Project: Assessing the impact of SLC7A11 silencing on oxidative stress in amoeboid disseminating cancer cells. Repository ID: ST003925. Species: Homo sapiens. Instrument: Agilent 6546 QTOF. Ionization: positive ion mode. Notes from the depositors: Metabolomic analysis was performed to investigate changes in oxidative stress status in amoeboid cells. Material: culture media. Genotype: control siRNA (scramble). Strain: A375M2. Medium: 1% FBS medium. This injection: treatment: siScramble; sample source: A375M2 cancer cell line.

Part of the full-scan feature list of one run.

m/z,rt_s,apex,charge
1344.346,501,1.1e4,1
141.047,501,9.6e3,-
1328.376,501,9.3e3,1
418.771,501,6.9e3,-
262.076,501,6.7e3,-
259.094,502,3.6e4,1
185.036,502,3.0e4,1
135.054,502,2.7e4,-
418.370,502,2.4e4,-
853.260,502,2.2e4,1
1288.392,502,1.9e4,1
418.396,502,1.6e4,1
187.052,502,1.6e4,1
293.081,502,1.6e4,1
418.471,502,1.3e4,2
418.446,502,1.1e4,3
1085.176,502,1.1e4,1
418.519,502,1.0e4,3
1069.209,502,8.0e3,-
215.046,502,7.7e3,-
418.546,502,7.2e3,3
1048.233,502,6.5e3,1
418.572,502,6.5e3,3
418.696,502,6.3e3,3
1310.372,502,6.2e3,-
474.086,503,4.7e4,1
650.048,503,4.5e4,1
615.167,503,2.4e4,1
875.240,503,1.5e4,1
266.093,503,1.4e4,-
139.031,503,1.4e4,-
129.065,503,1.3e4,-
835.248,503,1.2e4,1
418.422,503,1.0e4,3
891.207,503,9.6e3,-
418.495,503,9.5e3,3
1029.223,503,9.1e3,-
457.119,503,8.4e3,-
636.061,503,7.1e3,-
418.564,503,6.8e3,3
